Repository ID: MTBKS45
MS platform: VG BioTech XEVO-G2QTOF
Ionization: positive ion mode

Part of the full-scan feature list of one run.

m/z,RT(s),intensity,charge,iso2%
557.441,660,2.9e2,-,-
408.368,661,3.5e2,-,-
385.302,661,3.4e2,-,-
639.284,661,4.6e2,-,-
199.181,661,4.4e2,-,-
425.362,661,2.7e2,-,-
483.411,661,5.7e2,1,-
747.560,661,3.8e2,-,-
465.373,661,3.3e2,-,-
151.097,661,3.3e2,-,-
380.335,661,6.5e2,-,-
279.157,661,5.4e2,-,-
445.128,661,4.8e2,-,-
275.262,661,3.4e2,1,-
466.385,661,3.1e2,-,-
187.125,661,6.1e2,-,-
571.463,661,5.9e2,-,-
195.127,661,3.5e2,-,-
114.091,661,2.8e2,-,-
790.588,661,4.3e2,-,-
615.508,661,3.8e2,-,-
380.340,661,3.6e2,-,-
509.408,661,3.0e2,-,-
280.101,661,3.0e2,-,-
182.192,661,4.0e2,-,-
679.442,661,3.1e2,-,-
320.295,661,2.9e2,-,-
249.203,661,4.6e2,-,-
271.190,661,3.8e2,-,-
364.313,661,3.2e2,-,-
249.208,662,5.7e2,-,-
723.465,662,3.2e2,-,-
195.121,662,4.0e2,-,-
385.287,662,3.6e2,-,-
147.930,662,2.9e2,-,-
483.404,662,2.9e2,-,-
747.570,662,5.1e2,-,-
133.082,662,3.7e2,-,-
334.304,662,3.4e2,-,-
398.231,662,3.1e2,-,-
355.286,662,3.0e2,1,-
182.188,662,2.9e2,-,-
512.410,662,3.0e2,-,-
429.314,662,2.9e2,-,-
196.064,662,6.5e2,-,-
136.021,662,3.5e2,-,-
703.543,662,6.4e2,1,-
465.380,662,3.5e2,-,-
591.383,662,3.2e2,-,-
181.121,663,6.0e2,-,-
599.408,663,6.6e2,-,-
639.282,663,5.8e2,-,-
656.283,663,3.3e2,-,-
422.362,663,2.8e2,-,-
659.505,663,5.9e2,1,-
391.277,663,4.8e2,-,-
439.375,663,4.2e2,-,-
142.096,663,4.1e2,-,-
615.405,663,4.9e2,-,-
207.158,663,3.6e2,-,-
187.124,663,3.3e2,-,-
452.389,663,4.9e2,-,-
663.460,663,3.5e2,-,-
182.192,663,2.8e2,-,-
679.435,663,6.1e2,-,-
487.349,663,4.1e2,-,-
600.407,663,3.6e2,-,-
353.327,663,3.4e2,-,-
319.284,663,3.4e2,-,-
510.437,663,3.8e2,-,-
547.368,663,2.9e2,-,-
249.206,663,4.1e2,-,-
572.463,663,3.6e2,-,-
531.376,663,2.9e2,-,-
391.284,664,4.8e2,-,-
503.337,664,4.3e2,-,-
528.431,664,3.4e2,-,-
102.128,664,3.2e2,-,-
355.291,664,3.7e2,-,-
616.412,664,3.4e2,-,-
635.414,664,5.4e2,1,-
747.575,664,3.5e2,-,-
704.541,664,2.7e2,-,-
790.594,664,3.7e2,-,-
510.425,664,2.8e2,-,-
355.284,664,3.7e2,-,-
653.250,664,3.4e2,-,-
439.387,665,6.5e2,-,-
422.357,665,4.7e2,-,-
502.373,665,3.1e2,-,-
531.386,665,5.4e2,-,-
422.381,665,3.6e2,-,-
459.306,665,3.6e2,1,-
654.260,665,2.9e2,-,-
466.409,665,3.9e2,-,-
111.019,665,3.3e2,-,-
102.128,665,3.2e2,-,-
195.122,665,2.7e2,-,-
103.956,665,3.2e2,-,-
133.080,665,2.9e2,-,-
439.374,665,3.0e2,-,-
158.096,665,4.0e2,-,-
747.561,665,3.4e2,-,-
679.435,665,3.4e2,-,-
572.457,665,2.8e2,-,-
199.184,665,3.0e2,-,-
422.387,665,2.8e2,-,-
355.287,665,4.0e2,-,-
711.210,665,3.5e2,-,-
151.094,665,3.4e2,-,-
723.464,665,3.1e2,-,-
465.377,666,5.4e2,-,-
378.325,666,3.1e2,-,-
371.259,666,2.8e2,-,-
693.181,666,5.9e2,-,-
679.443,666,5.7e2,1,-
130.160,666,2.8e2,-,-
394.345,666,4.7e2,-,-
747.569,666,3.2e2,-,-
723.478,666,2.8e2,-,-
663.465,666,4.8e2,-,-
273.172,666,3.8e2,-,-
439.381,666,5.9e2,-,-
444.333,666,3.2e2,-,-
710.212,666,5.4e2,-,-
723.456,666,3.0e2,-,-
391.291,666,3.7e2,-,-
249.210,666,2.8e2,-,-
591.382,666,5.4e2,-,-
271.189,666,5.3e2,-,-
352.322,667,3.3e2,-,-
151.097,667,3.2e2,-,-
795.254,667,6.1e2,-,-
439.387,667,5.3e2,-,-
528.439,667,3.6e2,-,-
142.099,667,2.7e2,-,-
378.330,667,4.4e2,-,-
504.334,667,2.9e2,-,-
355.284,667,4.7e2,-,-
619.438,667,3.7e2,-,-
249.206,667,3.1e2,-,-
723.460,667,3.7e2,-,-
352.317,667,3.6e2,-,-
207.159,667,3.5e2,-,-
158.097,667,2.8e2,-,-
421.350,668,6.2e2,1,-
659.503,668,4.4e2,-,-
251.188,668,3.0e2,-,-
422.390,668,4.1e2,-,-
415.294,668,3.2e2,-,-
488.365,668,3.0e2,-,-
149.022,668,5.7e2,-,-
509.397,668,3.2e2,-,-
422.383,668,4.6e2,-,-
466.411,668,3.1e2,-,-
328.263,668,3.4e2,-,-
415.283,668,6.0e2,1,-
273.168,668,4.7e2,-,-
444.336,668,4.2e2,-,-
575.412,668,3.5e2,1,-
679.450,669,4.1e2,-,-
619.436,669,2.7e2,-,-
483.417,669,6.3e2,-,-
229.142,669,3.9e2,-,-
378.343,669,3.2e2,-,-
466.402,669,3.0e2,-,-
217.106,669,2.9e2,-,-
158.099,669,3.6e2,-,-
112.089,669,3.4e2,-,-
352.326,669,3.2e2,-,-
142.099,669,2.9e2,-,-
371.257,669,4.4e2,-,-
375.217,669,2.9e2,-,-
723.480,669,3.2e2,-,-
355.289,669,4.6e2,-,-
262.180,669,4.6e2,-,-
170.101,669,3.9e2,-,-
767.498,669,3.6e2,1,-
249.209,669,4.0e2,-,-
615.488,670,4.3e2,-,-
575.420,670,3.1e2,-,-
439.378,670,2.9e2,-,-
196.066,670,2.7e2,-,-
338.343,670,4.4e2,-,-
439.391,670,4.3e2,-,-
359.242,670,3.1e2,-,-
679.439,670,5.5e2,-,-
415.284,670,4.8e2,-,-
702.539,670,5.0e2,-,-
103.955,670,3.6e2,-,-
149.023,670,6.3e2,-,-
355.285,670,4.5e2,-,-
315.254,670,2.9e2,-,-
487.364,670,4.2e2,-,-
102.127,670,3.0e2,-,-
112.087,670,3.6e2,-,-
170.094,671,4.5e2,-,-
333.307,671,3.3e2,-,-
130.160,671,3.3e2,-,-
422.384,671,3.0e2,-,-
